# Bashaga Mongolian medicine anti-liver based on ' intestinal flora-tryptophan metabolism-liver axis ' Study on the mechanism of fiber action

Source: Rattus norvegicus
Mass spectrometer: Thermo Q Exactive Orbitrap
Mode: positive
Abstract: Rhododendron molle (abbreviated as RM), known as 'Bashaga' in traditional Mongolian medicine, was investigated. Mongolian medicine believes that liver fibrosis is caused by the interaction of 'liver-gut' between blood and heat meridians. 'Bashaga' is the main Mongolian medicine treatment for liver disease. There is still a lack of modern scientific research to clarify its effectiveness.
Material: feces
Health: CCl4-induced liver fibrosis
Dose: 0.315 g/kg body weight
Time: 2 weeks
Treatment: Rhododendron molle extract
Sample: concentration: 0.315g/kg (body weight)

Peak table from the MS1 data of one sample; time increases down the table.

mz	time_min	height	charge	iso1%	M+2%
351.199	5.18	2.3e5	-	-	-
172.206	5.18	2.2e5	-	-	-
111.541	5.18	2.2e5	-	-	-
405.311	5.22	2.0e6	1	21	-
382.222	5.22	3.7e5	-	-	-
441.152	5.22	3.5e5	-	-	-
256.300	5.25	1.6e6	-	-	-
419.170	5.25	5.1e5	-	-	-
190.050	5.25	3.4e5	-	-	-
879.340	5.25	2.9e5	-	-	-
228.196	5.29	2.1e6	-	-	-
313.237	5.29	1.0e6	1	21	-
435.289	5.29	9.9e5	-	-	-
593.332	5.29	6.8e5	1	33	-
309.279	5.29	6.7e5	-	-	-
110.522	5.29	6.0e5	-	-	-
139.018	5.29	4.3e5	-	-	-
588.431	5.29	3.1e5	-	-	-
453.301	5.33	2.8e6	1	28	-
407.331	5.33	2.5e6	1	35	-
910.723	5.33	2.5e6	1	55	-
517.316	5.33	2.3e6	-	-	-
499.304	5.33	1.7e6	1	35	-
467.316	5.33	1.7e6	1	31	-
295.227	5.33	1.7e6	1	19	-
801.308	5.33	1.6e6	1	50	20
421.310	5.33	1.6e6	1	33	-
298.274	5.33	1.5e6	-	-	-
150.055	5.33	1.4e6	-	-	-
363.300	5.33	1.3e6	1	21	-
463.315	5.33	1.2e6	-	-	-
503.336	5.33	1.1e6	1	32	-
207.174	5.33	1.1e6	-	-	-
219.174	5.33	8.2e5	-	-	-
286.274	5.33	6.0e5	-	-	-
137.023	5.33	6.0e5	-	-	-
193.159	5.33	5.3e5	-	-	-
325.696	5.33	5.2e5	2	40	-
401.159	5.33	4.9e5	-	-	-
491.373	5.33	4.9e5	-	-	-
250.178	5.33	4.4e5	-	-	-
407.294	5.33	4.1e5	-	-	-
461.363	5.33	3.8e5	-	-	-
393.315	5.33	3.8e5	-	-	-
158.986	5.33	3.8e5	-	-	-
397.274	5.33	3.6e5	-	-	-
123.041	5.33	3.6e5	-	-	-
467.277	5.33	3.0e5	-	-	-
227.179	5.33	2.9e5	-	-	-
389.320	5.33	2.9e5	-	-	-
423.361	5.33	2.7e5	-	-	-
220.154	5.33	2.4e5	-	-	-
259.206	5.33	2.4e5	-	-	-
233.117	5.33	2.3e5	-	-	-
211.169	5.33	2.3e5	-	-	-
615.314	5.33	2.3e5	-	-	-
426.308	5.33	2.2e5	-	-	-
330.264	5.36	2.6e6	1	20	-
455.316	5.36	2.0e6	1	36	-
280.263	5.36	1.6e6	1	19	-
353.230	5.36	1.5e6	1	20	-
272.258	5.36	1.0e6	-	-	-
433.331	5.36	9.4e5	-	-	-
607.251	5.36	8.4e5	-	-	-
268.263	5.36	7.3e5	-	-	-
366.311	5.36	6.1e5	-	-	-
539.298	5.36	5.2e5	-	-	-
849.328	5.36	4.5e5	-	-	-
505.297	5.36	4.3e5	-	-	-
277.667	5.36	4.2e5	-	-	-
688.373	5.36	3.4e5	-	-	-
179.143	5.36	2.2e5	-	-	-
516.337	5.36	2.2e5	-	-	-
277.216	5.40	1.7e6	1	18	-
181.014	5.40	4.7e5	-	-	-
111.522	5.40	4.1e5	-	-	-
295.190	5.43	1.3e6	-	-	-
404.326	5.43	1.1e6	-	-	-
474.356	5.43	1.1e6	-	-	-
277.180	5.43	6.8e5	-	-	-
412.254	5.43	6.7e5	-	-	-
252.123	5.43	2.7e5	-	-	-
146.980	5.43	2.2e5	-	-	-
653.256	5.47	2.0e6	1	51	-
416.315	5.47	1.8e6	-	-	-
357.171	5.47	1.0e6	-	-	-
193.086	5.47	9.3e5	-	-	-
531.273	5.47	9.0e5	-	-	-
243.174	5.47	7.9e5	-	-	-
105.070	5.47	7.8e5	-	-	-
401.230	5.47	6.8e5	-	-	-
421.346	5.47	6.6e5	-	-	-
203.107	5.47	6.4e5	-	-	-
529.313	5.47	6.2e5	-	-	-
184.986	5.47	6.1e5	-	-	-
533.269	5.47	5.0e5	-	-	-
271.205	5.47	4.8e5	-	-	-
385.273	5.47	4.8e5	-	-	-
579.350	5.47	4.7e5	-	-	-
195.102	5.47	4.7e5	-	-	-
